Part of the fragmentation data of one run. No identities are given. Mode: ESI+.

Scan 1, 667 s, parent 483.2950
No.;mass;Int.
1;466.2941;46
2;465.2499;100
3;464.0497;20
4;463.2367;46
5;371.1194;26
6;353.1909;47
7;283.1328;20
8;277.0929;24
9;251.1131;35
10;217.0783;56

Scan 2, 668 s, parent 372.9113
No.;mass;Int.
1;355.0956;17
2;354.2541;35
3;353.2611;100
4;328.3622;18
5;317.2552;13
6;269.2226;10
7;268.2282;27
8;261.1068;10
9;259.1009;19
10;120.1197;12

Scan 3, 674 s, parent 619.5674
No.;mass;Int.
1;539.3126;13
2;501.3261;5
3;500.3177;31
4;499.3408;100

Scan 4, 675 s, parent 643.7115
No.;mass;Int.
1;627.3452;100
2;626.3644;32
3;625.3737;32
4;624.3990;20
5;562.3336;31
6;518.3494;32
7;517.3328;64
8;465.3087;27
9;459.2079;14
10;296.0879;35

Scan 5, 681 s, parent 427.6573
No.;mass;Int.
1;410.2750;20
2;409.3027;100
3;391.3005;19
4;381.3580;12
5;339.1677;14
6;303.1668;27
7;301.1857;13
8;285.1332;35
9;267.1293;12
10;147.1127;12

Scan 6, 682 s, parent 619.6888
No.;mass;Int.
1;601.2747;4
2;539.3189;16
3;500.3460;21
4;499.3367;100
5;321.1900;6

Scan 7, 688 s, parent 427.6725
No.;mass;Int.
1;410.2682;18
2;409.2758;100
3;391.3033;21
4;381.2918;22
5;339.2545;12
6;303.1245;31
7;297.1641;12
8;285.1277;38
9;267.1100;13
10;243.1165;12

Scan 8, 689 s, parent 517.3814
No.;mass;Int.
1;500.2047;18
2;499.2743;50
3;498.3533;35
4;497.2085;14
5;486.2567;63
6;484.6829;9
7;472.1299;8
8;468.2723;100
9;438.3683;8
10;320.1309;8

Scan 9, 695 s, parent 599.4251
No.;mass;Int.
1;583.2666;33
2;582.3103;100
3;581.2539;50
4;580.3180;23
5;564.2595;36
6;555.2338;71
7;546.2913;87
8;537.2587;20
9;467.2480;24
10;328.3764;76

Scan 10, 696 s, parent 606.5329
No.;mass;Int.
1;576.2959;29
2;574.2870;67
3;571.3969;60
4;505.3458;38
5;435.1958;26
6;434.2353;100
7;405.2036;68
8;393.1687;27
9;293.2095;45
10;265.1447;38

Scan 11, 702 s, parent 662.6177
No.;mass;Int.
1;551.3070;15
2;550.2270;21
3;549.2429;96
4;543.3620;21
5;449.1840;29
6;354.1176;9
7;349.2134;18
8;337.1301;24
9;336.1369;100
10;218.0767;14

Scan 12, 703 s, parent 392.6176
No.;mass;Int.
1;364.2007;44
2;268.1602;39
3;267.0915;38
4;266.0379;32
5;251.0420;35
6;186.1363;35
7;174.0859;61
8;173.1520;32
9;172.1227;100
10;159.0904;54

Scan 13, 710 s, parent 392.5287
No.;mass;Int.
1;375.2709;22
2;373.3013;79
3;322.1864;26
4;321.1651;100
5;303.1928;28
6;279.1057;20
7;268.1593;20
8;267.1985;63
9;265.1483;69
10;227.1502;19

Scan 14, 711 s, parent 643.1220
No.;mass;Int.
1;626.3837;85
2;625.2126;15
3;624.4634;32
4;623.2478;19
5;556.2166;20
6;474.4022;41
7;456.3322;100
8;388.1919;51
9;296.1192;32
10;236.1333;21

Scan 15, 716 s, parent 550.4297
No.;mass;Int.
1;534.1434;5
2;533.2310;25
3;315.1254;4
4;314.8435;6
5;314.1288;31
6;297.0988;17
7;296.1251;100
8;184.0054;5

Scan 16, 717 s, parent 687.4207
No.;mass;Int.
1;670.2980;35
2;669.3718;100
3;668.7233;31
4;668.4337;70
5;667.4536;66
6;655.3657;31
7;643.2436;46
8;640.2766;44
9;601.3281;50
10;600.3673;49

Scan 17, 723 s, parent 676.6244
No.;mass;Int.
1;564.2750;19
2;563.2896;100
3;549.2646;48
4;463.2354;30
5;449.2216;17
6;354.1479;9
7;350.1677;52
8;337.2036;19
9;336.1565;87
10;218.1468;14

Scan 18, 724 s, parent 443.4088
No.;mass;Int.
1;427.2357;53
2;426.2779;80
3;425.2432;100
4;424.2762;73
5;409.3998;33
6;356.3987;29
7;343.1177;30
8;316.1434;29
9;255.1410;31
10;213.1053;40

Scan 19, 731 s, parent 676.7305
No.;mass;Int.
1;630.3289;17
2;564.2832;15
3;563.2429;94
4;549.2740;47
5;464.1675;13
6;463.2198;29
7;354.1982;13
8;350.1442;31
9;337.1582;21
10;336.1620;100

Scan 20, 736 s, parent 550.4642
No.;mass;Int.
1;534.2513;13
2;533.2155;34
3;532.1519;5
4;531.3783;5
5;477.2732;5
6;314.1186;11
7;297.1608;13
8;296.1268;100

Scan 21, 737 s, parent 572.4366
No.;mass;Int.
1;556.2962;9
2;555.2444;7
3;554.3221;7
4;553.3251;20
5;508.3889;6
6;337.0894;11
7;336.0986;100

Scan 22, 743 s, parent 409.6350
No.;mass;Int.
1;391.2500;20
2;321.2307;9
3;285.1317;11
4;270.1686;23
5;269.1311;100
6;265.1434;8
7;251.1576;10
8;212.1312;14
9;211.1124;70
10;199.1100;7

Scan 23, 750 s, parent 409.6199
No.;mass;Int.
1;392.3269;10
2;391.2459;47
3;363.2488;21
4;285.1828;9
5;283.1653;10
6;270.1270;27
7;269.1025;100
8;267.1522;10
9;251.1313;17
10;211.1178;79

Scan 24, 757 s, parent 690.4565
No.;mass;Int.
1;688.3538;37
2;577.2393;36
3;564.2463;38
4;563.2605;100
5;463.2014;24
6;410.1773;18
7;368.2384;17
8;351.1797;20
9;350.1973;89
10;336.1464;62

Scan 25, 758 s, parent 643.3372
No.;mass;Int.
1;626.2883;32
2;625.3704;35
3;625.1244;31
4;623.9928;33
5;623.3552;56
6;606.3927;30
7;599.2767;100
8;598.2115;43
9;597.0394;33
10;555.2637;30

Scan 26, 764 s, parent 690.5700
No.;mass;Int.
1;688.3137;100
2;672.3853;6
3;670.4432;6
4;577.3002;13
5;563.2834;14
6;463.2756;6
7;410.1500;7
8;350.1536;16
9;336.1276;13
10;232.1258;5

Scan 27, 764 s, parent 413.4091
No.;mass;Int.
1;395.3229;25
2;394.2920;57
3;393.2624;100
4;384.3313;15
5;383.2367;19
6;375.3220;11
7;327.1779;13
8;309.2837;15
9;283.1572;26
10;269.1786;18

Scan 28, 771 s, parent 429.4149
No.;mass;Int.
1;412.3015;22
2;411.2657;100
3;394.2881;10
4;393.2940;42
5;384.2558;8
6;383.3106;39
7;365.3265;6
8;287.1734;9
9;283.2651;8
10;269.2109;6

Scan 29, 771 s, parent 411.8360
No.;mass;Int.
1;394.2449;20
2;393.2714;100
3;383.2621;30
4;341.1987;15
5;323.1595;14
6;309.2355;16
7;285.2282;14
8;283.2374;21
9;269.1434;16
10;241.1512;12

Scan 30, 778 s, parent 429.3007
No.;mass;Int.
1;412.2754;19
2;411.2814;100
3;410.2610;14
4;409.2593;21
5;394.2883;18
6;393.2680;37
7;383.2813;41
8;315.1906;10
9;311.2926;12
10;285.1455;15

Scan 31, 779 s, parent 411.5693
No.;mass;Int.
1;394.2804;28
2;393.2358;100
3;392.2249;36
4;383.3422;30
5;375.2097;17
6;365.3174;19
7;341.1583;17
8;285.1166;26
9;283.1965;25
10;267.1326;20

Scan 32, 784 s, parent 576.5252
No.;mass;Int.
1;559.3306;26
2;558.3185;100
3;557.8846;6
4;540.3367;10
5;530.3246;10
6;529.2989;21
7;527.3148;7
8;526.3118;11
9;508.2953;7
10;400.2293;7

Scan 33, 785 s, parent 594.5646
No.;mass;Int.
1;577.2855;68
2;576.2804;100
3;559.2891;33
4;558.3515;80
5;540.2683;11
6;529.3209;14
7;523.3054;13
8;511.4215;16
9;297.1435;13
10;296.0909;55

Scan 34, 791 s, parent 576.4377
No.;mass;Int.
1;559.3512;29
2;558.3296;100
3;557.2772;48
4;556.3037;38
5;540.2898;20
6;529.3100;22
7;526.2683;15
8;516.4328;16
9;383.2652;37
10;336.0749;44

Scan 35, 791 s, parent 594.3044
No.;mass;Int.
1;577.2482;63
2;576.2690;40
3;575.2808;12
4;574.2494;16
5;559.2975;13
6;558.2676;26
7;413.3454;16
8;365.1261;21
9;364.1283;100
10;296.1091;33

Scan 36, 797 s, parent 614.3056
No.;mass;Int.
1;596.3735;7
2;595.3439;18
3;586.2684;4
4;337.0594;11
5;336.0984;100

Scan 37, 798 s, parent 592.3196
No.;mass;Int.
1;575.3636;26
2;574.2966;38
3;557.2801;30
4;556.2780;100
5;538.2705;20
6;314.0997;54
7;309.3239;28
8;298.1431;21
9;296.0765;100
10;278.1352;21

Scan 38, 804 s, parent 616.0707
No.;mass;Int.
1;598.2928;22
2;585.3616;20
3;580.1777;18
4;456.2024;24
5;422.0550;21
6;364.1042;45
7;337.1072;22
8;336.1387;100
9;292.0478;23
10;207.9513;42

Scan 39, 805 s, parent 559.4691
No.;mass;Int.
1;540.2792;20
2;527.2699;11
3;514.3654;8
4;514.1354;27
5;479.3114;33
6;467.1118;17
7;455.3029;8
8;441.4067;8
9;440.3634;32
10;439.3447;100

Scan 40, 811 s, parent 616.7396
No.;mass;Int.
1;598.4789;22
2;597.4868;15
3;597.2240;26
4;537.2419;43
5;536.2471;26
6;535.2233;100
7;364.0937;62
8;337.1482;26
9;336.1059;27
10;281.1160;20

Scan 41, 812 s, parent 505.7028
No.;mass;Int.
1;490.1678;9
2;489.1987;21
3;471.3705;5
4;333.1805;10
5;311.3018;20
6;299.1372;8
7;252.0744;9
8;251.0727;63
9;196.1265;8
10;195.0138;100

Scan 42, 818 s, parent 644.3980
No.;mass;Int.
1;625.1471;5
2;527.5175;5
3;527.3654;17
4;366.1476;5
5;365.1016;15
6;364.0780;100
7;333.0265;6
8;290.0535;5
9;274.0259;8
10;246.0411;5

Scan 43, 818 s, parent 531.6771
No.;mass;Int.
1;529.3685;11
2;360.2655;8
3;359.2125;21
4;337.2529;28
5;252.0846;9
6;251.0707;43
7;196.0484;10
8;195.0781;100

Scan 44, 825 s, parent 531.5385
No.;mass;Int.
1;514.3481;11
2;470.2817;8
3;465.2719;7
4;456.2379;14
5;442.2407;10
6;359.2188;30
7;337.3008;25
8;252.0266;8
9;251.1291;59
10;195.0442;100

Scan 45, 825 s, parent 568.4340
No.;mass;Int.
1;550.3131;15
2;533.3085;4
3;532.2678;15
4;314.0615;10
5;298.1486;8
6;297.0953;18
7;296.1070;100
8;184.0488;7

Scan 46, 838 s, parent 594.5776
No.;mass;Int.
1;577.2892;8
2;576.3208;37
3;559.2761;11
4;558.3265;56
5;540.3158;16
6;314.0756;17
7;298.1116;9
8;297.1224;17
9;296.0825;100
10;184.0468;6

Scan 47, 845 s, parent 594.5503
No.;mass;Int.
1;578.3062;16
2;577.2715;24
3;576.2839;42
4;559.2737;35
5;558.3105;72
6;540.2585;19
7;314.0886;22
8;298.0970;23
9;297.0798;13
10;296.1099;100

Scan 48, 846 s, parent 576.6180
No.;mass;Int.
1;560.3505;32
2;559.2821;20
3;558.2889;100
4;540.2977;22
5;533.3571;10
6;531.3054;11
7;528.2932;12
8;510.3067;12
9;336.0887;9
10;296.0979;9

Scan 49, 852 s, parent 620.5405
No.;mass;Int.
1;603.3879;10
2;601.5042;7
3;534.3445;7
4;499.2503;11
5;365.1413;13
6;364.0938;100
7;339.1957;8
8;337.0825;15
9;290.0616;11
10;281.0911;25

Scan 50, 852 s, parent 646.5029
No.;mass;Int.
1;441.2300;10
2;367.1736;6
3;366.0918;17
4;365.0196;9
5;364.1022;100
6;347.1368;5
7;336.1704;7
8;333.1266;5
9;291.0449;6
10;274.1116;7

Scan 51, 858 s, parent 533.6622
No.;mass;Int.
1;361.2256;16
2;340.2311;7
3;339.2047;15
4;252.0554;5
5;251.1013;39
6;196.0819;17
7;195.0536;100

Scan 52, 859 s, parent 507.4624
No.;mass;Int.
1;491.3223;7
2;490.2130;6
3;489.1990;10
4;335.2039;16
5;313.3031;31
6;285.1351;6
7;251.9390;12
8;251.0697;84
9;243.0849;9
10;195.0683;100

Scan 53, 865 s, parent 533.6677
No.;mass;Int.
1;531.2405;8
2;489.2963;31
3;365.0880;9
4;361.3976;6
5;361.2213;19
6;339.2244;38
7;252.1156;9
8;251.0721;78
9;196.0354;11
10;195.0746;100

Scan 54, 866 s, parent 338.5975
No.;mass;Int.
1;322.2494;22
2;321.2771;85
3;304.3000;22
4;303.2954;100
5;219.1923;9
6;212.1887;9
7;207.1652;9
8;163.1899;9
9;149.1671;14
10;135.1030;13

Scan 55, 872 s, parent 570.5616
No.;mass;Int.
1;314.0498;10
2;297.0820;12
3;296.1102;100

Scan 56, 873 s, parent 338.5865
No.;mass;Int.
1;322.2894;24
2;321.2997;100
3;304.2816;26
4;303.2486;93
5;268.2460;9
6;205.1619;7
7;177.2055;7
8;163.1862;14
9;149.1236;12
10;121.1493;8

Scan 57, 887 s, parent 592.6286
No.;mass;Int.
1;577.2615;18
2;574.4758;16
3;555.3425;8
4;533.2838;4
5;520.3689;11
6;519.3486;30
7;337.1646;10
8;336.1169;100

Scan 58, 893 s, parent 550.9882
No.;mass;Int.
1;535.3674;100
2;534.2673;14
3;533.2015;36
4;489.3139;10
5;465.2071;10
6;425.1403;13
7;393.2029;8
8;299.2632;22
9;296.2417;15
10;287.1426;8

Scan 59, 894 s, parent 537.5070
No.;mass;Int.
1;492.3271;8
2;491.3667;21
3;256.1689;14
4;255.1199;100
5;213.0887;6
6;197.0809;14

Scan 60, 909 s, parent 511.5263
No.;mass;Int.
1;495.1472;35
2;493.2657;45
3;492.3382;30
4;467.1873;65
5;465.2808;29
6;449.1866;27
7;401.2301;24
8;327.1227;42
9;288.9874;25
10;283.1235;100

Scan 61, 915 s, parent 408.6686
No.;mass;Int.
1;390.2587;34
2;381.3391;18
3;380.3130;34
4;367.2520;23
5;366.2926;90
6;364.3163;32
7;351.2493;30
8;350.2754;100
9;268.1133;34
10;226.1263;34

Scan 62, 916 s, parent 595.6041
No.;mass;Int.
1;577.2836;9
2;314.1122;17
3;313.1768;100
4;271.1193;24
5;255.1090;32

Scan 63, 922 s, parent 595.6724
No.;mass;Int.
1;577.2312;18
2;511.2379;4
3;509.2154;6
4;314.1682;13
5;313.1572;100
6;271.1453;23
7;255.1155;31

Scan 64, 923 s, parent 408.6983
No.;mass;Int.
1;390.3070;53
2;380.2740;28
3;367.2846;27
4;366.3053;100
5;364.2699;80
6;351.3029;26
7;350.2418;78
8;268.1659;33
9;188.1168;37
10;170.1371;30

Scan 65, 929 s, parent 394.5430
No.;mass;Int.
1;335.2381;17
2;323.2279;41
3;322.2225;25
4;269.1823;29
5;268.1302;72
6;267.1571;15
7;251.1177;9
8;199.1028;7
9;135.0907;16
10;134.1065;100

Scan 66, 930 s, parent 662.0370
No.;mass;Int.
1;607.3098;40
2;551.2882;75
3;495.2363;56
4;491.3308;8
5;490.3301;28
6;489.3294;100
7;467.3983;4
8;406.2473;9
9;405.2032;49

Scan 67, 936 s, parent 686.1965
No.;mass;Int.
1;684.3772;16
2;668.2152;7
3;600.1595;11
4;599.2435;35
5;598.2587;6
6;516.3494;28
7;515.3177;100
8;445.3654;6
9;406.2629;6
10;405.1543;25

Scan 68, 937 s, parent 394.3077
No.;mass;Int.
1;375.2948;9
2;335.2511;19
3;323.2416;18
4;322.2339;9
5;269.1467;40
6;268.1510;100
7;267.1306;26
8;253.1659;8
9;251.1550;8
10;134.0833;27

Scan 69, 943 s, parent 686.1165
No.;mass;Int.
1;683.3555;14
2;667.4690;17
3;600.2076;22
4;599.2917;56
5;516.3468;26
6;515.3199;100
7;489.2285;21
8;431.2198;36
9;429.2305;23
10;405.1575;23

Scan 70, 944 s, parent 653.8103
No.;mass;Int.
1;374.2056;10
2;373.2173;53
3;372.2524;19
4;371.2079;100
5;329.1572;21
6;319.2380;6
7;318.1951;15
8;317.1896;73
9;313.1953;36
10;271.0996;6

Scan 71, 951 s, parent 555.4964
No.;mass;Int.
1;537.3962;37
2;519.4174;44
3;512.1327;53
4;511.2139;100
5;467.2293;65
6;423.2478;39
7;421.2061;37
8;407.9812;61
9;331.0720;32
10;327.1443;35

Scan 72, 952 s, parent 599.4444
No.;mass;Int.
1;597.3105;24
2;596.2753;27
3;595.3008;45
4;556.3076;34
5;555.2445;100
6;512.2709;34
7;511.2708;29
8;493.1057;28
9;349.1429;39
10;296.1482;70

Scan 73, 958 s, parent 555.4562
No.;mass;Int.
1;539.3123;29
2;512.1803;40
3;511.2461;100
4;493.2932;24
5;449.0852;22
6;423.0602;24
7;407.9523;32
8;371.2237;27
9;327.1759;59
10;313.1673;58

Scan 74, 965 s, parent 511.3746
No.;mass;Int.
1;495.2768;37
2;493.1964;32
3;491.4402;60
4;468.1381;60
5;467.2448;100
6;465.2148;36
7;327.1649;57
8;303.1283;28
9;283.0858;94
10;256.2031;40

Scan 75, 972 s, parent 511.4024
No.;mass;Int.
1;495.2922;100
2;493.2327;58
3;492.4878;27
4;467.2625;30
5;467.1230;40
6;465.3495;56
7;327.0869;38
8;317.1544;26
9;303.1348;33
10;283.2136;94

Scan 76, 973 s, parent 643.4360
No.;mass;Int.
1;641.4175;55
2;625.2980;23
3;600.2722;30
4;599.2897;100
5;511.2184;30
6;493.1571;38
7;475.1696;71
8;474.1602;60
9;473.2657;89
10;317.0396;27

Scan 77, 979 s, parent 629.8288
No.;mass;Int.
1;621.3039;5
2;543.5535;5
3;376.1857;9
4;375.3119;13
5;375.1843;52
6;347.2067;25
7;320.2167;17
8;319.2157;100
9;292.1320;10
10;291.1550;81

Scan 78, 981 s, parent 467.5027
No.;mass;Int.
1;451.2891;100
2;450.9313;18
3;423.2077;46
4;422.2267;29
5;421.3421;61
6;354.9849;27
7;310.9827;20
8;283.1136;51
9;259.0876;29
10;239.1404;81

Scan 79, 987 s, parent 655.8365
No.;mass;Int.
1;377.2615;5
2;376.2401;9
3;375.1624;41
4;373.2697;4
5;321.1747;5
6;320.1925;22
7;319.2129;100
8;317.1845;9

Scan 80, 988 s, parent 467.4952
No.;mass;Int.
1;451.3243;58
2;450.9268;33
3;449.3103;50
4;444.7890;26
5;423.1663;34
6;421.3018;100
7;420.8203;37
8;283.1798;59
9;259.0187;38
10;239.1012;90

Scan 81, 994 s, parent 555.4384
No.;mass;Int.
1;537.3124;31
2;519.4172;50
3;511.2864;100
4;509.3180;39
5;467.1450;68
6;423.2860;33
7;408.0490;32
8;371.0974;31
9;327.1937;33
10;176.8943;26

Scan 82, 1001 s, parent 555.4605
No.;mass;Int.
1;518.4598;27
2;512.0831;35
3;511.2844;100
4;493.2539;34
5;467.2375;21
6;407.9024;27
7;371.0923;41
8;327.1995;43
9;283.2599;24
10;259.0903;29

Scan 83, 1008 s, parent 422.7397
No.;mass;Int.
1;351.1840;6
2;350.3025;13
3;338.2762;7
4;337.2649;32
5;336.2346;100
6;322.2404;9
7;296.2043;9
8;148.1257;15
9;134.0966;26

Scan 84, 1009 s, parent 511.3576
No.;mass;Int.
1;495.3364;55
2;493.3804;70
3;467.2205;100
4;465.2814;30
5;464.9145;42
6;405.1096;28
7;327.1021;81
8;303.1365;30
9;284.2602;31
10;283.1611;88

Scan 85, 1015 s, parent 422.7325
No.;mass;Int.
1;351.2422;7
2;350.2373;13
3;338.1684;4
4;337.2452;31
5;336.2471;100
6;323.2922;4
7;322.2888;9
8;148.1259;12
9;134.0892;13

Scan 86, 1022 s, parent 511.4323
No.;mass;Int.
1;495.3055;54
2;493.3237;32
3;492.3625;30
4;468.3229;29
5;467.2153;81
6;423.1936;34
7;327.1866;64
8;303.1810;39
9;284.0727;23
10;283.1713;100

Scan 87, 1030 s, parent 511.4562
No.;mass;Int.
1;495.2987;44
2;494.2224;25
3;493.3129;58
4;467.1933;100
5;379.2208;28
6;327.1447;27
7;303.1059;41
8;284.1973;23
9;283.1977;65
10;177.0787;22

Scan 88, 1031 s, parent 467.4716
No.;mass;Int.
1;451.2447;81
2;449.2970;31
3;423.1690;58
4;421.2566;100
5;355.0562;33
6;311.1512;32
7;283.1105;48
8;259.1046;47
9;239.0914;84
10;149.1750;29

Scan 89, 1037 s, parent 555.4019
No.;mass;Int.
1;535.2742;57
2;512.2399;92
3;511.0838;100
4;467.2399;96
5;449.1602;64
6;407.9951;99
7;405.1365;77
8;327.1936;88
9;300.3428;65
10;222.0270;53

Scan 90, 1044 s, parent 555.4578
No.;mass;Int.
1;539.1921;17
2;538.4532;100
3;512.2552;14
4;511.1851;40
5;509.3087;15
6;449.2090;13
7;408.9556;25
8;408.0914;26
9;371.1306;16
10;347.1147;13

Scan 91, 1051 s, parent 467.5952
No.;mass;Int.
1;451.3445;57
2;449.1093;40
3;434.2919;44
4;423.2151;81
5;421.3457;53
6;409.4182;34
7;354.9957;92
8;283.0610;62
9;259.0609;41
10;239.1284;100

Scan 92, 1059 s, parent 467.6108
No.;mass;Int.
1;451.2776;39
2;449.2841;66
3;432.2307;40
4;423.1933;100
5;421.2333;49
6;355.0092;39
7;328.1227;36
8;327.1774;37
9;283.1177;92
10;239.0796;42

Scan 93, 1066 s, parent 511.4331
No.;mass;Int.
1;495.2868;57
2;471.3161;27
3;471.1174;16
4;469.2071;21
5;467.1929;100
6;465.3677;23
7;444.9603;17
8;442.7228;20
9;327.1069;24
10;282.9939;28

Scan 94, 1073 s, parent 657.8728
No.;mass;Int.
1;376.2804;8
2;375.2660;40
3;320.1900;24
4;319.2137;100

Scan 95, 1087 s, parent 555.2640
No.;mass;Int.
1;542.2327;56
2;526.7720;65
3;524.2017;63
4;511.3095;63
5;511.1188;77
6;495.2360;49
7;423.1424;48
8;405.2874;62
9;389.0355;57
10;222.0756;100

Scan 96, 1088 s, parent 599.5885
No.;mass;Int.
1;589.3912;35
2;584.5226;35
3;578.5860;36
4;576.7034;59
5;545.3748;34
6;543.4058;100
7;527.3881;30
8;525.4260;38
9;514.0220;37
10;357.2426;45

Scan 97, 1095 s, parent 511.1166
No.;mass;Int.
1;494.0725;52
2;493.1216;40
3;492.3232;46
4;491.3473;100
5;489.7698;40
6;470.1297;36
7;467.1719;43
8;429.2488;66
9;342.9788;40
10;327.2702;39

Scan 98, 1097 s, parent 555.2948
No.;mass;Int.
1;553.2054;50
2;537.2488;40
3;536.4284;61
4;533.8287;35
5;511.1685;100
6;493.2767;30
7;491.3618;32
8;455.2192;28
9;449.1955;43
10;405.1629;41

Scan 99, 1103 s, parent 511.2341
No.;mass;Int.
1;509.2534;56
2;501.2412;35
3;493.0957;63
4;492.1913;82
5;491.2438;59
6;468.4537;47
7;467.2611;100
8;423.2936;55
9;327.0374;35
10;302.1134;39

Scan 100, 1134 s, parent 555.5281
No.;mass;Int.
1;537.3391;35
2;535.9490;27
3;532.8008;30
4;530.4437;32
5;511.2020;100
6;496.2084;32
7;493.2458;45
8;467.2081;27
9;455.2250;43
10;423.2647;28

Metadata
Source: Fungi
Acquired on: amaZon X
Preparation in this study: Crude extracts of fungal strains in pure culture analysed by UPLC-ESI-MS/MS on an amaZon X ion trap.
Sample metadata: setting: root endosphere isolate; material: crude extract of pure fungal culture; method: UPLC-ESI-MS/MS, amaZon X
Study: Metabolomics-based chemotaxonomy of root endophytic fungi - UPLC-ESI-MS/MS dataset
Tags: Endophytes, Fungi
